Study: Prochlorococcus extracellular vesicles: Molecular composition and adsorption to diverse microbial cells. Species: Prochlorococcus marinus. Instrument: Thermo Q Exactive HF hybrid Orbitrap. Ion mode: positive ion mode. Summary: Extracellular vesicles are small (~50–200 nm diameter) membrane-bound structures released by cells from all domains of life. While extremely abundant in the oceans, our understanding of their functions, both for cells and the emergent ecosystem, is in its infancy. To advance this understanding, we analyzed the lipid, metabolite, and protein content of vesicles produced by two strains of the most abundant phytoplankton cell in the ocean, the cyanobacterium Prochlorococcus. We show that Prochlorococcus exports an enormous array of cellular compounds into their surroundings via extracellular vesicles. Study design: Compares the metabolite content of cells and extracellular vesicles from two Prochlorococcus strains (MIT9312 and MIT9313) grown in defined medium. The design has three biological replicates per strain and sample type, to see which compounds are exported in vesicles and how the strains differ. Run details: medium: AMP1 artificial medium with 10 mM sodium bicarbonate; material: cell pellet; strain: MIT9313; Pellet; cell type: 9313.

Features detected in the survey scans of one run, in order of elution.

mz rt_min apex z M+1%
147.102 0.04 1.7e5 - -
169.086 0.04 1.7e5 - -
183.174 0.04 1.7e5 - -
143.085 0.04 1.6e5 - -
161.060 0.04 1.4e5 - -
141.055 0.04 1.4e5 - -
177.127 0.04 1.4e5 - -
155.070 0.04 1.4e5 - -
165.127 0.04 1.3e5 - -
143.070 0.04 1.3e5 - -
159.011 0.04 1.3e5 - -
147.044 0.04 1.2e5 - -
131.070 0.04 1.2e5 - -
157.159 0.04 1.2e5 - -
131.049 0.04 1.2e5 - -
103.055 0.04 1.1e5 - -
157.086 0.04 1.1e5 - -
145.065 0.04 1.1e5 - -
159.080 0.04 1.0e5 - -
171.101 0.04 1.0e5 - -
186.022 0.04 1.0e5 - -
171.174 0.04 9.1e4 - -
181.086 0.04 8.7e4 - -
187.097 0.04 8.2e4 - -
162.099 0.04 5.8e4 - -
134.105 0.04 5.7e4 - -
165.055 0.04 5.6e4 - -
171.138 0.05 2.8e5 1 13
145.049 0.05 1.2e5 - -
81.045 0.07 3.2e5 - -
150.065 0.07 2.4e5 - -
107.071 0.07 1.8e5 - -
127.050 0.07 1.3e5 - -
236.073 0.07 1.0e5 - -
197.117 0.07 5.7e4 - -
93.022 0.09 1.4e5 - -
101.035 0.10 6.6e5 - -
144.077 0.10 6.1e5 - -
117.066 0.10 5.3e5 - -
102.092 0.10 5.0e5 - -
115.050 0.10 4.5e5 - -
108.056 0.10 3.5e5 - -
134.071 0.10 3.2e5 - -
124.051 0.10 3.0e5 - -
89.071 0.10 2.9e5 - -
142.061 0.10 2.5e5 - -
139.061 0.10 2.5e5 - -
150.066 0.10 2.4e5 - -
135.067 0.10 2.3e5 - -
155.093 0.10 2.3e5 - -
195.088 0.10 2.3e5 - -
165.077 0.10 2.1e5 - -
130.061 0.10 1.9e5 - -
155.081 0.10 1.8e5 - -
98.097 0.10 1.6e5 - -
177.077 0.10 1.5e5 - -
96.081 0.10 1.4e5 - -
183.088 0.10 1.3e5 - -
139.050 0.10 1.3e5 - -
121.076 0.10 1.2e5 - -
173.082 0.10 9.3e4 - -
135.055 0.10 6.6e4 - -
156.102 0.10 5.5e4 - -
114.066 0.12 6.8e5 - -
113.108 0.12 6.5e5 - -
102.067 0.12 6.5e5 - -
128.082 0.12 6.2e5 - -
115.087 0.12 5.5e5 - -
99.092 0.12 5.3e5 - -
114.103 0.12 4.8e5 - -
146.925 0.12 4.7e5 - -
290.853 0.12 4.6e5 - -
104.107 0.12 4.5e5 - -
130.098 0.12 4.3e5 - -
154.097 0.12 4.3e5 - -
213.931 0.12 4.1e5 - -
96.045 0.12 3.9e5 - -
292.908 0.12 3.8e5 - -
138.103 0.12 3.8e5 - -
96.056 0.12 3.7e5 - -
207.017 0.12 3.7e5 - -
150.103 0.12 3.2e5 - -
139.087 0.12 3.2e5 - -
160.097 0.12 3.2e5 - -
141.066 0.12 3.1e5 - -
152.118 0.12 2.9e5 - -
143.081 0.12 2.9e5 - -
163.123 0.12 2.7e5 - -
156.077 0.12 2.7e5 - -
181.108 0.12 2.4e5 - -
112.062 0.12 2.4e5 - -
170.092 0.12 2.3e5 - -
144.113 0.12 2.3e5 - -
168.077 0.12 2.3e5 - -
144.102 0.12 2.1e5 - -
164.082 0.12 2.1e5 - -
156.113 0.12 2.1e5 - -
147.113 0.12 2.1e5 - -
164.921 0.12 2.0e5 - -
137.071 0.12 1.9e5 - -
157.097 0.12 1.8e5 - -
131.082 0.12 1.8e5 - -
358.880 0.12 1.8e5 - -
184.108 0.12 1.7e5 - -
127.098 0.12 1.6e5 - -
182.092 0.12 1.5e5 - -
141.077 0.12 1.4e5 - -
124.076 0.12 1.4e5 - -
157.108 0.12 1.3e5 - -
150.077 0.12 1.2e5 - -
153.102 0.12 1.2e5 - -
84.081 0.12 1.1e5 - -
172.108 0.12 1.0e5 - -
178.098 0.12 9.1e4 - -
159.113 0.12 8.6e4 - -
154.072 0.12 8.0e4 - -
149.071 0.12 7.6e4 - -
159.076 0.12 7.5e4 - -
194.129 0.12 6.6e4 - -
154.086 0.12 6.3e4 - -
147.959 0.14 3.8e5 - -
148.993 0.14 3.8e5 - -
133.076 0.14 2.6e5 - -
212.033 0.14 2.3e5 - -
80.948 0.14 1.4e5 - -
151.087 0.14 1.4e5 - -
256.059 0.14 1.3e5 - -
202.975 0.14 1.3e5 - -
338.901 0.14 1.2e5 - -
152.071 0.14 1.2e5 - -
95.025 0.14 1.2e5 - -
252.025 0.14 1.1e5 - -
232.937 0.14 1.0e5 - -
298.908 0.14 9.9e4 - -
244.001 0.14 9.5e4 - -
180.113 0.14 9.2e4 - -
136.994 0.14 8.5e4 - -
150.091 0.14 8.2e4 - -
179.118 0.14 6.9e4 - -
294.952 0.15 7.1e4 - -
207.124 0.15 6.7e4 - -
338.342 0.20 2.4e5 - -
231.116 0.22 3.2e5 - -
179.064 0.22 1.3e5 - -
234.185 0.22 7.1e4 - -
158.096 0.23 2.8e5 - -
142.119 0.23 1.4e5 - -
158.027 0.23 1.3e5 - -
144.081 0.23 1.1e5 - -
610.184 0.23 7.0e4 - -
537.166 0.23 6.2e4 - -
134.096 0.23 6.1e4 - -
108.081 0.30 2.6e5 - -
588.456 0.31 5.6e4 - -
150.128 0.33 6.5e4 - -
122.097 0.34 1.3e5 - -
130.065 0.34 1.2e5 - -
106.065 0.34 6.4e4 - -
103.132 0.36 8.3e4 - -
172.153 0.36 6.0e4 - -
91.051 0.38 8.1e4 - -
136.112 0.39 7.7e4 - -
88.113 0.43 2.4e5 - -
536.166 0.43 1.3e5 - -
157.170 0.44 2.2e5 - -
185.115 0.44 1.7e5 - -
175.098 0.46 2.0e5 - -
139.050 0.48 6.5e4 - -
153.063 0.51 9.3e4 - -
206.104 0.51 7.4e4 - -
313.996 0.64 3.5e5 - -
272.970 0.64 2.5e5 - -
309.131 0.73 5.7e4 - -
122.547 0.84 6.0e4 - -
392.097 0.97 5.9e4 - -
353.936 1.07 4.4e5 - -
355.934 1.07 1.8e5 - -
143.154 1.07 1.7e5 - -
124.041 1.07 1.1e5 - -
223.977 1.07 9.2e4 - -
125.060 1.07 6.4e4 - -
312.041 1.08 6.3e5 - -
354.051 1.08 6.5e4 - -
285.029 1.13 5.8e4 - -
445.165 1.21 6.7e4 - -
189.114 1.26 7.2e4 - -
276.196 1.28 1.3e5 - -
182.190 1.28 7.3e4 - -
463.163 1.28 7.0e4 - -
139.050 1.28 6.3e4 - -
154.061 1.28 6.0e4 - -
339.345 1.28 5.7e4 - -
587.453 1.29 1.3e5 - -
231.116 1.29 7.4e4 - -
404.032 1.32 6.8e4 - -
96.064 1.42 7.4e4 - -
167.079 1.53 1.9e5 - -
449.147 1.60 2.2e5 - -
139.050 1.60 5.9e4 - -
452.147 1.61 1.2e5 - -
